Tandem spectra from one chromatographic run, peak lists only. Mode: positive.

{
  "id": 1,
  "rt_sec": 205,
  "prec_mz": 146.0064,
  "peak_list": [[95.0090,100],[95.9996,68],[86.9936,44],[134.9212,39],[104.0123,34],[117.0569,21],[86.9809,20],[97.0071,19],[87.9982,18],[123.9908,18]]
}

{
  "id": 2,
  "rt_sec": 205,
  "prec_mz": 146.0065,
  "peak_list": [[104.0148,100],[95.9991,52],[95.0057,39],[86.9924,30],[88.9632,26],[116.0066,26],[72.9351,24],[86.0012,22],[97.0083,20],[115.9757,19]]
}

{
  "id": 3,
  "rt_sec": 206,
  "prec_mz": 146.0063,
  "peak_list": [[95.0090,100],[96.0006,79],[104.0116,44],[125.0122,31],[86.0023,23],[117.0016,22],[91.0520,21],[86.9928,19],[97.0024,15],[136.9161,14]]
}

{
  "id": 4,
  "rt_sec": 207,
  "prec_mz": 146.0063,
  "peak_list": [[86.9944,100],[95.0114,98],[104.0168,52],[95.9976,50],[77.9846,25],[90.9473,18],[95.9673,18],[72.9362,16],[100.9840,14],[86.0022,13]]
}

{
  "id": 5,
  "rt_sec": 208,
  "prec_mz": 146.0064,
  "peak_list": [[86.0023,100],[104.0151,56],[95.0082,31],[86.9922,28],[90.9476,16],[125.0125,12],[133.9113,11],[136.9148,10],[116.0050,9],[108.9610,9]]
}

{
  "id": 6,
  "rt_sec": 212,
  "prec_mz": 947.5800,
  "peak_list": [[331.1893,100],[331.1339,18],[74.0090,17],[826.9597,17],[332.1758,13],[299.1662,12],[559.2357,12],[507.0544,12],[325.0243,11],[501.0068,11]]
}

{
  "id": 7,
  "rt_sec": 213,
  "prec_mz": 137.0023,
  "peak_list": [[95.9981,100],[86.9925,88],[95.0087,85],[104.0142,56],[77.9877,43],[86.0011,17],[88.0058,14],[116.0051,13],[89.0179,11],[125.0082,9]]
}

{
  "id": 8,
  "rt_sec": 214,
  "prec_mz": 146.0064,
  "peak_list": [[95.0099,100],[95.9993,42],[104.0108,42],[90.9483,18],[116.0027,16],[86.0007,14],[87.9960,14],[86.9913,11],[134.9765,9]]
}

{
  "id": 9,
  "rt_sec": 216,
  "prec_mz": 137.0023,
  "peak_list": [[95.0083,100],[86.9929,73],[95.9985,48],[104.0132,37],[76.9970,21],[86.0037,20],[116.0046,13],[97.0003,12],[77.9891,11],[120.1205,9]]
}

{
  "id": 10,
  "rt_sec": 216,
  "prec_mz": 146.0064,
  "peak_list": [[95.0109,100],[95.9982,70],[86.9932,51],[104.0136,44],[116.0049,32],[107.9954,30],[132.9361,28],[86.0037,26],[107.9816,26],[99.0031,26]]
}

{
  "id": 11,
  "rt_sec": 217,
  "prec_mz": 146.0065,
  "peak_list": [[86.9899,100],[134.9219,93],[104.0163,85],[95.0085,83],[70.9568,57],[78.9930,44],[116.0066,42],[86.0027,40],[95.9969,37],[125.0113,35]]
}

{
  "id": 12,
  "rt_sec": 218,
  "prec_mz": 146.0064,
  "peak_list": [[104.0170,100],[95.9956,95],[90.9732,42],[91.9512,41],[116.9938,38],[95.0076,37],[104.9657,36],[71.9291,27],[78.9911,27],[105.1397,27]]
}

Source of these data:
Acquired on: Maxis II HD Bruker q-TOF
Run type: standard
Data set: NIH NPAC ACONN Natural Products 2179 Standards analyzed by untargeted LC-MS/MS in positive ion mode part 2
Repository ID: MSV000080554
